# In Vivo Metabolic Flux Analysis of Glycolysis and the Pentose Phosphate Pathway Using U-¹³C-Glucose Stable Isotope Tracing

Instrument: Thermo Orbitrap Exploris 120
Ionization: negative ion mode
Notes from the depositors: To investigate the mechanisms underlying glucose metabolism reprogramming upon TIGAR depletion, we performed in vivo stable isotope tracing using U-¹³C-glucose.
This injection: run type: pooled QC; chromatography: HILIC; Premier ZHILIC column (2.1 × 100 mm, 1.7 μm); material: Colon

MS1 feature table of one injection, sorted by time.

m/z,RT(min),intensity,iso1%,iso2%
168.989,0.06,4.7e5,-,-
134.895,0.08,2.4e5,-,-
154.947,0.09,7.9e5,-,-
134.895,0.12,2.3e5,-,-
154.947,0.13,8.2e5,-,-
141.017,0.14,4.0e5,-,-
116.929,0.15,1.9e6,-,-
168.989,0.15,4.2e5,-,-
134.895,0.19,2.3e5,-,-
116.929,0.19,1.9e6,-,-
141.017,0.19,4.2e5,-,-
73.030,0.20,4.0e5,-,-
196.994,0.21,3.5e5,-,-
168.989,0.24,4.5e5,-,-
119.947,0.24,2.4e5,-,-
154.947,0.24,8.4e5,-,-
154.947,0.30,8.0e5,-,-
141.017,0.31,4.2e5,-,-
773.588,0.33,5.3e5,55,-
85.004,0.33,3.8e5,-,-
136.892,0.33,2.5e5,-,-
915.600,0.33,2.1e5,62,-
564.344,0.33,1.3e6,45,-
580.339,0.33,3.7e5,-,-
635.479,0.33,2.7e5,-,-
675.521,0.33,2.2e5,-,-
661.439,0.34,1.7e6,41,-
443.247,0.34,1.6e6,28,-
407.296,0.34,1.0e6,30,-
194.906,0.34,9.2e5,-,-
149.010,0.34,8.2e5,-,-
585.329,0.34,7.4e5,-,-
655.421,0.34,5.3e5,-,-
409.311,0.34,4.0e5,-,-
465.009,0.34,2.4e5,-,-
438.949,0.34,2.4e5,-,-
429.195,0.34,1.9e6,21,-
165.041,0.34,1.5e6,-,-
457.226,0.34,1.1e6,-,-
447.064,0.34,9.2e5,-,-
917.427,0.34,8.3e5,-,-
941.427,0.34,6.6e5,-,-
534.263,0.34,6.6e5,-,-
313.079,0.34,6.5e5,-,-
463.012,0.34,4.6e5,-,-
445.369,0.34,4.3e5,-,-
919.443,0.34,4.3e5,-,-
236.105,0.34,3.6e5,-,-
585.208,0.34,3.5e5,-,-
283.110,0.34,3.3e5,-,-
605.376,0.34,2.4e5,-,-
121.321,0.34,2.3e5,-,-
434.266,0.34,1.8e6,23,-
91.022,0.34,1.8e6,-,-
96.168,0.34,1.7e6,-,-
461.291,0.34,1.7e6,22,-
413.291,0.34,1.5e6,-,-
415.306,0.34,1.3e6,28,-
225.008,0.34,1.2e6,-,-
839.487,0.34,1.1e6,-,-
96.279,0.34,8.5e5,-,-
543.296,0.34,7.8e5,-,-
723.593,0.34,6.8e5,69,-
388.155,0.34,6.0e5,-,-
281.158,0.34,5.0e5,-,-
463.307,0.34,4.5e5,-,-
723.497,0.34,3.7e5,-,-
469.251,0.34,3.5e5,-,-
96.392,0.34,3.3e5,-,-
91.058,0.34,3.3e5,-,-
300.026,0.34,3.1e5,-,-
93.725,0.34,2.9e5,-,-
479.356,0.34,2.8e5,-,-
441.322,0.34,2.7e5,-,-
96.391,0.34,2.7e5,-,-
93.612,0.34,2.6e5,-,-
166.040,0.34,2.4e5,-,-
815.487,0.35,1.8e6,51,-
791.487,0.35,1.5e6,48,-
301.166,0.35,9.0e5,-,-
410.222,0.35,8.5e5,-,-
90.834,0.35,8.0e5,-,-
709.481,0.35,6.9e5,-,-
390.240,0.35,6.1e5,-,-
768.490,0.35,5.3e5,-,-
459.230,0.35,4.8e5,-,-
375.241,0.35,4.6e5,-,-
470.259,0.35,4.2e5,-,-
685.481,0.35,3.9e5,-,-
433.215,0.35,3.5e5,-,-
477.359,0.35,2.8e5,-,-
449.061,0.35,2.5e5,-,-
233.155,0.35,1.8e6,27,-
335.296,0.35,1.7e6,-,-
365.342,0.35,1.3e6,-,-
706.517,0.35,1.2e6,-,-
361.311,0.35,1.2e6,-,-
363.327,0.35,8.2e5,-,-
339.327,0.35,8.0e5,-,-
475.262,0.35,7.5e5,-,-
481.299,0.35,6.4e5,-,-
607.015,0.35,5.2e5,-,-
517.354,0.35,3.8e5,-,-
74.991,0.35,3.5e5,-,-
297.047,0.36,1.8e6,-,-
250.145,0.36,1.3e6,-,-
680.501,0.36,1.2e6,-,-
224.028,0.36,1.0e6,-,-
211.134,0.36,7.9e5,-,-
814.560,0.36,1.7e6,70,-
773.532,0.36,1.3e6,-,-
767.487,0.36,6.5e5,-,-
168.989,0.36,6.3e5,-,-
888.576,0.36,4.7e5,-,-
656.501,0.37,1.9e6,55,-
745.502,0.37,1.7e6,-,-
373.045,0.37,1.5e6,-,-
381.338,0.37,1.4e6,-,-
297.280,0.37,1.4e6,-,-
678.485,0.37,1.3e6,-,-
824.581,0.37,9.4e5,-,-
890.590,0.37,5.0e5,-,-
339.290,0.37,4.8e5,-,-
838.560,0.37,1.9e6,40,-
293.249,0.37,1.2e6,-,-
654.485,0.37,1.1e6,-,-
225.025,0.37,9.8e5,-,-
444.315,0.37,8.3e5,-,-
845.609,0.37,8.2e5,-,-
812.545,0.37,6.4e5,-,-
81.809,0.37,5.1e5,-,-
723.516,0.38,1.3e6,-,-
353.306,0.38,1.1e6,-,-
819.595,0.38,1.1e6,-,-
774.538,0.38,1.0e6,-,-
270.252,0.38,1.0e6,-,-
325.217,0.38,9.7e5,-,-
326.187,0.38,8.1e5,-,-
76.312,0.38,7.9e5,-,-
191.181,0.38,1.8e6,-,-
297.153,0.38,1.7e6,-,-
762.508,0.38,1.4e6,-,-
764.523,0.38,1.2e6,-,-
70.312,0.38,9.9e5,-,-
291.233,0.38,9.4e5,-,-
389.256,0.38,8.4e5,-,-
976.009,0.38,7.1e5,-,-
70.312,0.38,7.0e5,-,-
630.485,0.38,4.7e5,-,-
335.111,0.38,1.6e6,-,-
267.114,0.38,1.1e6,-,-
736.519,0.38,1.1e6,-,-
249.150,0.38,1.0e6,-,-
433.273,0.38,1.0e6,-,-
788.523,0.38,7.7e5,-,-
519.320,0.39,1.6e6,-,-
434.237,0.39,1.2e6,-,-
607.021,0.39,1.0e6,-,-
556.268,0.39,8.8e5,-,-
789.548,0.39,8.5e5,-,-
330.242,0.39,6.9e5,-,-
818.591,0.39,1.9e6,-,-
347.259,0.40,1.1e6,-,-
299.202,0.40,1.1e6,-,-
766.539,0.40,6.9e5,-,-
607.471,0.40,5.1e5,-,-
386.237,0.40,1.9e6,-,-
307.192,0.40,1.6e6,-,-
265.217,0.40,1.2e6,-,-
323.259,0.40,8.0e5,-,-
325.275,0.40,7.0e5,-,-
149.061,0.40,6.6e5,-,-
449.267,0.41,1.0e6,-,-
361.236,0.41,9.9e5,-,-
363.252,0.41,9.8e5,-,-
239.202,0.41,8.9e5,-,-
791.564,0.41,8.0e5,-,-
708.445,0.41,7.7e5,-,-
464.278,0.41,5.8e5,-,-
384.972,0.41,4.6e5,-,-
242.221,0.41,1.7e6,-,-
447.251,0.41,8.0e5,-,-
249.186,0.42,1.9e6,-,-
234.984,0.42,1.8e6,-,-
144.046,0.42,1.5e6,-,-
135.045,0.42,7.2e5,-,-
317.212,0.42,6.0e5,-,-
311.259,0.42,5.6e5,-,-
491.289,0.42,4.9e5,-,-
213.186,0.42,1.2e6,-,-
630.341,0.42,1.0e6,-,-
195.139,0.42,8.7e5,-,-
761.581,0.43,1.3e6,50,-
343.228,0.43,1.2e6,-,-
508.305,0.43,1.1e6,-,-
377.070,0.43,1.0e6,-,-
272.231,0.43,1.3e6,-,-
293.212,0.43,1.1e6,-,-
235.170,0.43,5.8e5,-,-
522.320,0.43,4.9e5,-,-
